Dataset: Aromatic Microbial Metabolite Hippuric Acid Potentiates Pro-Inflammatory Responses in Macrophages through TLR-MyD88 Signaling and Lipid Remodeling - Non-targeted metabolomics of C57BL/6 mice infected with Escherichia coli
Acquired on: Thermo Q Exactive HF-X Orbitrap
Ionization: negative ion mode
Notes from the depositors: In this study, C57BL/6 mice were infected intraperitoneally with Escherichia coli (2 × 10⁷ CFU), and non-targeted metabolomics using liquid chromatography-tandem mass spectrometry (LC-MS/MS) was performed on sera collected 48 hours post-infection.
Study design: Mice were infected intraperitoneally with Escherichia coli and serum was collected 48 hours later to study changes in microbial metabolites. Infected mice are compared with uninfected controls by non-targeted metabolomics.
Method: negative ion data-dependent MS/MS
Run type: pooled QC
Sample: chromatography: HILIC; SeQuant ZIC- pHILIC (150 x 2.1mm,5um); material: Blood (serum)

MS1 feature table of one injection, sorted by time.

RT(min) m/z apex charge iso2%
3.19 107.0502 7.6e5 1 -
3.20 111.0200 3.9e6 - -
3.20 195.9059 4.5e5 - -
3.20 170.9968 3.6e5 - -
3.22 117.9286 2.9e6 - -
3.22 138.0196 2.6e6 - -
3.22 121.0294 2.2e6 - -
3.22 129.0193 1.7e6 - -
3.22 101.0608 1.7e6 - -
3.23 75.0070 5.0e5 - -
3.25 75.0099 8.7e5 - -
3.25 290.0631 3.6e5 - -
3.26 76.0121 2.2e6 - -
3.26 88.0404 3.9e5 - -
3.27 112.9855 3.1e6 - -
3.27 222.0773 1.9e6 - -
3.27 326.9928 4.4e5 - -
3.29 91.0221 2.9e6 - -
3.29 118.9181 3.6e5 - -
3.30 227.0675 5.8e5 - -
3.30 75.0035 3.4e5 - -
3.30 146.0822 3.2e5 - -
3.32 101.0608 1.8e6 - -
3.32 318.0287 1.2e6 - -
3.33 201.0576 3.3e6 - -
3.33 91.0219 2.5e6 - -
3.33 137.9404 3.1e5 - -
3.35 184.0711 4.2e6 - -
3.35 85.9997 2.0e6 - -
3.35 163.1128 1.5e6 - -
3.36 320.9556 1.3e6 - -
3.36 215.0734 7.9e5 - -
3.36 88.7805 5.8e5 - -
3.36 191.1078 5.8e5 - -
3.36 221.0303 5.1e5 - -
3.37 265.9433 5.2e5 - -
3.39 105.0442 1.1e6 - -
3.39 117.0192 4.6e5 - -
3.40 202.0610 6.4e5 - -
3.40 319.0478 4.4e5 - -
3.44 200.0612 2.0e6 - -
3.44 247.0632 3.1e5 - -
3.47 88.7804 4.5e6 - -
3.47 103.3451 8.0e5 - -
3.47 102.7363 7.2e5 - -
3.49 165.0556 6.9e5 - -
3.49 119.0502 4.2e5 - -
3.50 107.9232 3.5e5 - -
3.54 168.0501 4.0e5 - -
3.54 210.0442 3.7e5 - -
3.55 243.1350 3.4e5 - -
3.57 89.0310 5.8e6 - -
3.57 103.0419 1.4e6 - -
3.57 90.0301 9.3e5 - -
3.58 89.0187 2.4e6 - -
3.58 213.9982 3.5e5 - -
3.59 89.0141 1.4e6 - -
3.59 261.0439 8.3e5 - -
3.59 236.0049 3.4e5 - -
3.63 126.9049 2.8e6 - -
3.64 226.8304 1.3e6 - -
3.65 213.0153 5.1e5 - -
3.66 187.0486 1.2e6 - -
3.67 89.2696 3.0e6 - -
3.67 179.0561 1.8e6 - -
3.67 115.0207 6.9e5 - -
3.67 174.0560 4.2e5 - -
3.70 196.0284 5.8e5 - -
3.71 89.0209 6.0e6 - -
3.72 71.0138 1.7e6 - -
3.73 263.0233 6.9e5 - -
3.73 304.2564 3.6e5 - -
3.75 160.0615 1.6e6 - -
3.76 250.1449 3.8e5 - -
3.77 214.9462 5.8e5 - -
3.79 283.0825 3.6e5 - -
3.79 115.9206 3.6e5 - -
3.80 163.0401 4.6e5 - -
3.81 105.0442 3.2e5 - -
3.84 135.0451 4.4e5 - -
3.85 130.0508 1.5e6 - -
3.85 147.0662 6.4e5 - -
3.85 311.1689 5.6e5 - -
3.85 228.2050 3.7e5 - -
3.87 115.0400 3.6e5 - -
3.88 421.1971 8.3e5 2 -
3.88 167.0350 4.9e5 - -
3.91 119.0349 3.2e6 - -
3.91 216.8538 2.8e6 - -
3.91 248.0802 3.8e5 - -
3.91 103.0419 3.7e5 - -
3.91 214.8594 3.1e5 - -
3.92 197.0316 2.0e6 - -
3.92 73.0295 1.9e6 - -
3.92 217.0525 6.4e5 - -
3.94 87.0453 2.0e6 - -
3.94 89.0398 7.4e5 - -
3.94 272.8834 7.1e5 - -
3.94 217.8540 6.9e5 - -
3.95 117.9286 3.1e6 - -
3.95 89.0311 1.5e6 - -
3.95 239.0440 4.8e5 - -
3.97 194.9059 3.3e6 - -
3.98 294.8312 8.3e5 - -
3.98 199.0378 3.7e5 - -
3.99 219.1755 3.9e6 - -
3.99 119.0349 3.7e6 - -
3.99 149.0454 1.3e6 - -
4.01 134.0472 5.4e5 - -
4.02 89.0307 8.3e5 - -
4.05 303.2331 3.3e5 - -
4.08 117.9289 3.0e6 - -
4.09 194.9059 3.6e6 - -
4.09 93.0013 1.9e6 - -
4.09 87.0452 1.8e6 - -
4.11 84.0091 1.7e6 - -
4.11 107.9232 4.2e5 - -
4.12 187.0420 5.0e6 - -
4.12 112.9855 3.0e6 - -
4.12 89.0310 1.2e6 - -
4.12 111.0451 4.4e5 - -
4.14 91.0220 2.3e6 - -
4.14 327.2332 5.3e5 1 -
4.15 112.0516 3.2e6 - -
4.15 163.1128 1.9e6 - -
4.17 202.0722 3.2e5 - -
4.18 160.0615 2.2e6 - -
4.18 335.0079 7.1e5 - -
4.19 138.0196 2.2e6 - -
4.24 112.9855 3.0e6 - -
4.24 138.0196 2.4e6 - -
4.25 89.2694 7.8e5 - -
4.25 88.7804 7.5e5 - -
4.25 165.0408 3.3e5 - -
4.25 269.0668 3.2e5 - -
4.26 84.0091 1.5e6 - -
4.26 152.0022 7.0e5 - -
4.26 249.0075 4.1e5 - -
4.28 135.0662 2.1e6 - -
4.29 89.0177 9.3e5 - -
4.31 143.1077 2.4e6 - -
4.31 85.9997 1.6e6 - -
4.32 116.0353 3.7e6 - -
4.32 112.9855 2.9e6 - -
4.32 138.0195 2.1e6 - -
4.32 84.0091 1.6e6 - -
4.34 188.0612 3.2e5 - -
4.35 89.0309 9.3e5 - -
4.36 163.1128 2.2e6 - -
4.36 91.0287 1.9e6 - -
4.38 116.0353 4.2e6 1 -
4.38 189.0576 1.2e6 - -
4.39 112.9855 3.0e6 - -
4.39 191.1078 1.1e6 - -
4.39 233.1548 3.6e5 - -
4.41 71.0138 1.1e6 - -
4.41 213.0154 4.4e5 - -
4.42 91.0220 2.1e6 1 -
4.42 84.0091 1.7e6 - -
4.44 117.9286 3.5e6 - -
4.44 191.0198 1.8e6 - -
4.44 72.9931 3.9e5 - -
4.45 75.0087 5.8e6 - -
4.46 87.0452 2.2e6 - -
4.48 156.8948 3.2e5 - -
4.48 72.9931 3.1e5 - -
4.49 219.1755 3.8e6 - -
4.49 163.1128 2.4e6 - -
4.49 91.0291 1.5e6 - -
4.49 85.0295 1.3e6 - -
4.49 76.9700 9.2e5 - -
4.49 129.0556 3.5e5 - -
4.51 89.0316 5.3e5 - -
4.52 75.0087 5.1e6 - -
4.52 191.0197 1.9e6 - -
4.52 260.9880 8.5e5 - -
4.54 138.0195 2.4e6 - -
4.54 342.1214 3.1e5 - -
4.55 87.0452 2.7e6 - -
4.55 84.0091 1.5e6 - -
4.55 379.0511 5.3e5 - -
4.58 279.1258 7.6e5 1 -
4.58 89.2694 6.9e5 - -
4.58 582.3426 5.2e5 - -
4.58 239.0401 4.7e5 - -
4.60 112.9855 3.1e6 - -
4.60 129.0193 2.0e6 1 -
4.60 235.9917 8.1e5 1 -
4.60 233.0839 7.7e5 - -
4.60 89.0176 7.6e5 - -
4.60 334.9171 6.5e5 - -
4.60 161.0626 5.4e5 - -
4.60 172.9578 5.1e5 - -
4.60 459.2522 3.2e5 - -
4.61 191.0198 2.2e6 1 -
4.61 91.0286 1.5e6 - -
4.61 198.9704 4.5e5 - -
4.61 89.0192 4.5e5 - -
4.61 151.0400 4.3e5 - -
4.61 69.0345 3.3e5 - -
